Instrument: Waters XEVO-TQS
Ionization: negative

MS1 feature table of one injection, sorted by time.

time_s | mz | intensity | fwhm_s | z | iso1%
314 | 126.637 | 1.7e6 | 27 | - | -
314 | 218.914 | 1.2e6 | 12 | - | -
314 | 180.749 | 1.2e6 | 16 | - | -
314 | 400.695 | 1.1e6 | 18 | - | -
316 | 213.023 | 1.9e6 | 16 | - | -
316 | 224.357 | 1.6e6 | 22 | - | -
316 | 126.957 | 1.4e6 | 16 | - | -
316 | 180.429 | 1.3e6 | 10 | - | -
316 | 119.529 | 1.1e6 | 16 | - | -
316 | 339.037 | 9.9e5 | 10 | - | -
316 | 160.065 | 8.4e5 | 16 | - | -
318 | 227.815 | 3.0e6 | 82 | - | -
318 | 228.327 | 2.4e6 | 39 | - | -
318 | 289.158 | 2.2e6 | 16 | - | -
318 | 181.005 | 1.8e6 | 27 | - | -
318 | 228.775 | 1.7e6 | 22 | - | -
318 | 268.732 | 1.6e6 | 37 | - | -
318 | 289.286 | 1.6e6 | 10 | - | -
318 | 276.992 | 1.4e6 | 12 | - | -
318 | 124.075 | 9.7e5 | 27 | - | -
320 | 268.924 | 2.0e6 | 14 | - | -
320 | 62.339 | 1.6e6 | 69 | - | -
320 | 228.711 | 1.4e6 | 20 | - | -
320 | 229.032 | 1.2e6 | 37 | - | -
320 | 60.546 | 1.1e6 | 16 | - | -
320 | 136.691 | 1.0e6 | 16 | - | -
322 | 181.069 | 1.2e6 | 29 | - | -
322 | 123.883 | 1.0e6 | 22 | - | -
324 | 147.322 | 2.8e6 | 63 | - | -
324 | 206.876 | 1.8e6 | 12 | - | -
324 | 134.386 | 1.7e6 | 37 | - | -
324 | 339.101 | 1.7e6 | 37 | - | -
324 | 232.874 | 1.3e6 | 20 | - | -
326 | 289.030 | 2.1e6 | 16 | - | -
326 | 226.470 | 1.7e6 | 37 | - | -
326 | 212.831 | 1.4e6 | 20 | - | -
326 | 268.796 | 1.3e6 | 45 | - | -
326 | 327.256 | 1.3e6 | 12 | - | -
326 | 180.493 | 9.0e5 | 10 | - | -
328 | 290.951 | 5.4e6 | 12 | - | -
328 | 291.271 | 5.1e6 | 10 | - | -
328 | 291.079 | 5.0e6 | 10 | - | -
328 | 291.207 | 4.9e6 | 10 | - | -
328 | 290.695 | 4.7e6 | 8 | - | -
328 | 291.143 | 4.3e6 | 12 | - | -
328 | 290.823 | 4.1e6 | 10 | - | -
328 | 291.335 | 3.5e6 | 12 | - | -
328 | 290.630 | 3.2e6 | 12 | - | -
328 | 94.681 | 2.3e6 | 45 | - | -
328 | 119.913 | 1.7e6 | 24 | - | -
328 | 280.962 | 1.7e6 | 12 | - | -
328 | 180.557 | 1.6e6 | 18 | - | -
328 | 292.039 | 1.2e6 | 8 | - | -
330 | 61.891 | 9.5e6 | 159 | - | -
330 | 290.887 | 5.4e6 | 10 | - | -
330 | 291.015 | 4.9e6 | 10 | - | -
330 | 291.463 | 4.5e6 | 8 | - | -
330 | 291.399 | 4.2e6 | 10 | - | -
330 | 290.759 | 3.9e6 | 12 | - | -
330 | 224.805 | 2.6e6 | 18 | - | -
330 | 281.154 | 2.2e6 | 12 | - | -
330 | 281.218 | 2.2e6 | 18 | - | -
330 | 281.090 | 2.2e6 | 22 | - | -
330 | 316.819 | 1.9e6 | 16 | - | -
330 | 280.770 | 1.5e6 | 10 | - | -
330 | 325.527 | 1.3e6 | 14 | - | -
330 | 291.975 | 1.3e6 | 8 | - | -
332 | 280.898 | 2.1e6 | 10 | - | -
332 | 270.333 | 1.9e6 | 10 | - | -
332 | 338.973 | 1.6e6 | 22 | - | -
332 | 268.860 | 1.5e6 | 27 | - | -
332 | 303.245 | 1.1e6 | 20 | - | -
334 | 227.687 | 2.3e6 | 53 | - | -
334 | 270.461 | 1.7e6 | 16 | - | -
334 | 268.540 | 1.5e6 | 16 | - | -
336 | 281.282 | 2.8e6 | 14 | - | -
336 | 228.199 | 2.5e6 | 29 | - | -
336 | 95.129 | 2.4e6 | 10 | - | -
336 | 269.948 | 1.9e6 | 12 | - | -
336 | 269.244 | 1.7e6 | 20 | - | -
336 | 190.739 | 1.3e6 | 29 | - | -
339 | 305.165 | 1.9e6 | 10 | - | -
339 | 126.893 | 1.9e6 | 53 | - | -
339 | 136.755 | 1.6e6 | 14 | - | -
339 | 312.913 | 1.6e6 | 16 | - | -
339 | 268.988 | 1.6e6 | 59 | - | -
339 | 268.668 | 1.3e6 | 24 | - | -
339 | 269.116 | 1.2e6 | 10 | - | -
339 | 269.052 | 1.2e6 | 35 | - | -
339 | 60.994 | 1.1e6 | 22 | - | -
339 | 182.542 | 1.1e6 | 14 | - | -
341 | 304.909 | 2.3e6 | 14 | - | -
341 | 94.553 | 1.9e6 | 18 | - | -
341 | 317.139 | 1.8e6 | 24 | - | -
341 | 305.101 | 1.7e6 | 24 | - | -
341 | 304.973 | 1.6e6 | 20 | - | -
341 | 213.087 | 1.5e6 | 27 | - | -
343 | 295.305 | 9.2e6 | 12 | - | -
343 | 295.497 | 7.9e6 | 12 | - | -
343 | 295.433 | 7.4e6 | 14 | - | -
343 | 295.369 | 6.9e6 | 14 | - | -
343 | 146.937 | 6.7e6 | 77 | - | -
343 | 294.664 | 6.3e6 | 16 | - | -
343 | 294.600 | 6.0e6 | 12 | - | -
343 | 296.393 | 4.0e6 | 6 | - | -
343 | 295.753 | 2.9e6 | 8 | - | -
343 | 295.561 | 2.9e6 | 12 | - | -
343 | 296.137 | 2.7e6 | 12 | - | -
343 | 296.073 | 2.4e6 | 10 | - | -
343 | 295.625 | 2.1e6 | 14 | - | -
343 | 305.037 | 2.0e6 | 12 | - | -
343 | 296.265 | 1.6e6 | 10 | - | -
343 | 304.717 | 1.5e6 | 16 | - | -
343 | 233.066 | 1.3e6 | 14 | - | -
343 | 318.932 | 1.2e6 | 27 | - | -
345 | 295.113 | 9.4e6 | 12 | - | -
345 | 294.729 | 8.5e6 | 14 | - | -
345 | 147.130 | 7.3e6 | 27 | - | -
345 | 316.883 | 4.5e6 | 8 | - | -
345 | 135.603 | 3.7e6 | 31 | - | -
345 | 228.071 | 3.3e6 | 24 | - | -
345 | 317.075 | 3.2e6 | 10 | - | -
345 | 317.011 | 2.5e6 | 27 | - | -
345 | 119.657 | 2.1e6 | 20 | - | -
345 | 126.573 | 1.9e6 | 35 | - | -
345 | 317.203 | 1.8e6 | 16 | - | -
345 | 295.881 | 1.7e6 | 10 | - | -
345 | 148.666 | 1.4e6 | 29 | - | -
347 | 295.945 | 1.9e6 | 14 | - | -
347 | 120.041 | 1.9e6 | 24 | - | -
347 | 146.361 | 1.8e6 | 22 | - | -
347 | 310.672 | 1.8e6 | 18 | - | -
347 | 228.775 | 1.6e6 | 16 | - | -
347 | 228.839 | 1.4e6 | 14 | - | -
347 | 60.930 | 1.4e6 | 35 | - | -
347 | 326.103 | 1.4e6 | 14 | - | -
349 | 62.019 | 9.7e6 | 100 | - | -
349 | 61.571 | 8.3e6 | 88 | - | -
349 | 147.258 | 4.2e6 | 45 | - | -
349 | 227.751 | 3.2e6 | 37 | - | -
349 | 212.703 | 1.9e6 | 35 | - | -
349 | 162.755 | 1.4e6 | 18 | - | -
351 | 283.523 | 2.2e6 | 20 | - | -
351 | 94.617 | 1.8e6 | 16 | - | -
351 | 254.901 | 1.5e6 | 33 | - | -
353 | 282.947 | 7.2e6 | 8 | - | -
353 | 283.139 | 6.6e6 | 6 | - | -
353 | 146.873 | 6.4e6 | 75 | - | -
353 | 283.203 | 5.9e6 | 8 | - | -
353 | 282.883 | 5.8e6 | 10 | - | -
353 | 283.267 | 5.7e6 | 6 | - | -
353 | 146.553 | 5.4e6 | 53 | - | -
353 | 283.075 | 5.3e6 | 8 | - | -
353 | 283.011 | 4.9e6 | 14 | - | -
353 | 282.755 | 4.7e6 | 10 | - | -
353 | 283.459 | 4.2e6 | 6 | - | -
353 | 283.395 | 4.0e6 | 10 | - | -
353 | 283.331 | 3.9e6 | 8 | - | -
353 | 282.819 | 3.9e6 | 14 | - | -
355 | 316.627 | 3.0e6 | 53 | - | -
355 | 119.849 | 2.3e6 | 41 | - | -
355 | 135.474 | 2.2e6 | 31 | - | -
355 | 135.539 | 2.1e6 | 71 | - | -
355 | 327.320 | 1.6e6 | 10 | - | -
355 | 327.000 | 1.6e6 | 20 | - | -
355 | 147.386 | 1.6e6 | 16 | - | -
355 | 327.384 | 1.4e6 | 12 | - | -
355 | 215.712 | 1.3e6 | 18 | - | -
357 | 309.391 | 6.6e6 | 14 | - | -
357 | 309.519 | 5.0e6 | 14 | - | -
357 | 62.275 | 5.0e6 | 100 | - | -
357 | 135.987 | 3.9e6 | 118 | - | -
357 | 316.755 | 2.5e6 | 71 | - | -
357 | 126.509 | 2.2e6 | 47 | - | -
357 | 316.307 | 1.6e6 | 14 | - | -
357 | 120.169 | 1.5e6 | 14 | - | -
357 | 123.883 | 1.2e6 | 24 | - | -
359 | 309.199 | 8.4e6 | 12 | - | -
359 | 308.943 | 8.2e6 | 14 | - | -
359 | 62.211 | 7.3e6 | 75 | - | -
359 | 308.879 | 6.6e6 | 16 | - | -
359 | 309.455 | 5.5e6 | 14 | - | -
359 | 309.648 | 3.0e6 | 12 | - | -
359 | 126.829 | 3.0e6 | 31 | - | -
359 | 310.288 | 2.2e6 | 16 | - | -
361 | 309.263 | 9.7e6 | 12 | - | -
361 | 309.135 | 9.5e6 | 14 | - | -
361 | 308.815 | 8.2e6 | 12 | - | -
361 | 309.071 | 7.9e6 | 18 | - | -
361 | 309.327 | 7.6e6 | 14 | - | -
361 | 309.007 | 7.3e6 | 14 | - | -
361 | 308.687 | 6.0e6 | 14 | - | -
361 | 308.751 | 5.4e6 | 18 | - | -
361 | 135.795 | 4.2e6 | 57 | - | -
361 | 135.859 | 4.1e6 | 98 | - | -
361 | 308.623 | 3.3e6 | 22 | - | -
361 | 227.943 | 2.9e6 | 116 | - | -
361 | 310.224 | 2.5e6 | 12 | - | -
361 | 310.352 | 2.2e6 | 10 | - | -
361 | 123.947 | 1.8e6 | 29 | - | -
